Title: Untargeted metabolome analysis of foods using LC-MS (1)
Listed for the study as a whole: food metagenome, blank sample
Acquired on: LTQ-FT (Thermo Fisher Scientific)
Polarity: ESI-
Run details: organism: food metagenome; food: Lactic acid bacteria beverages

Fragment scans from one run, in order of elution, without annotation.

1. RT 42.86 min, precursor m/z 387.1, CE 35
strong (>30%): 341.2
medium (5-30%): 369.1

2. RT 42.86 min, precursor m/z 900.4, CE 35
strong (>30%): 649.4 673.4 871.5 882.6 883.6
medium (5-30%): 324.1 403.2 438.3 551.5 552.5 571.2 575.4 576.5 631.4 632.3 643.3 650.4 654.8 672.2 836.4 857.8 870.4

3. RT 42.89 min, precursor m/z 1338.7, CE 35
strong (>30%): 1193.6 1205.7 1206.7 1223.6 1320.5
medium (5-30%): 517.4 761.5 943.5 955.5 956.5 973.6 1069.0 1086.7 1176.7 1308.7
weak (<5%): 829.5 876.6 1051.6 1087.7 1117.6 1162.7 1175.7

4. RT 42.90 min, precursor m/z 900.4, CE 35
strong (>30%): 672.3 870.4 882.4
medium (5-30%): 403.2 438.4 551.5 575.5 631.3 649.5 666.5 852.3 883.4
weak (<5%): 323.3 410.0 461.4 509.3 642.4 654.4 776.4 822.0 855.5 856.6

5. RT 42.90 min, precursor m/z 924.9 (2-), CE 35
strong (>30%): 835.0 843.9
medium (5-30%): 795.3 820.0 826.0 855.9 858.1 862.0 865.1 870.9 879.9 907.0
weak (<5%): 812.1 813.0 840.7 842.8 844.6 847.0 856.6 885.1 892.1 1205.7

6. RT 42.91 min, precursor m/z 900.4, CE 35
strong (>30%): 632.4 870.5 871.5 882.5 883.5
medium (5-30%): 403.2 438.2 439.2 551.5 552.6 575.3 576.4 631.4 642.4 649.4 650.5 666.4 667.2 672.5 673.4 864.6 892.6

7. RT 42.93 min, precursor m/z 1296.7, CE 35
strong (>30%): 1134.7
medium (5-30%): 1176.6 1206.7 1278.6

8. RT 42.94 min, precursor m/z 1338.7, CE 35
strong (>30%): 1193.7 1205.6 1206.6 1223.7 1320.6
medium (5-30%): 517.3 761.5 829.3 955.7 956.6 973.6 1176.8
weak (<5%): 876.3 938.6 943.5 1069.5 1117.5 1248.8 1278.3 1284.5 1302.5 1308.6

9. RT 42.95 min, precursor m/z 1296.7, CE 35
strong (>30%): 1134.7
medium (5-30%): 1135.7 1176.7 1206.7 1207.7 1278.7
weak (<5%): 1177.8

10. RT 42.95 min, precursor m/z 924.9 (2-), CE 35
strong (>30%): 835.2 844.1 856.2 907.1
medium (5-30%): 813.3 826.2 864.9 865.6 871.2 880.2
weak (<5%): 822.2 846.9 861.8 886.0 892.4 894.4 898.3 908.0

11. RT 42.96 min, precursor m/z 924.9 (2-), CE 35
strong (>30%): 834.9 843.9
medium (5-30%): 813.1 819.9 835.6 847.2 856.0 862.1 865.0 871.0 880.0 906.9
weak (<5%): 822.0 825.9 898.1 900.9 902.9

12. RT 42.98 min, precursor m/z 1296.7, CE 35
strong (>30%): 1134.7
medium (5-30%): 1176.8 1206.8 1278.8
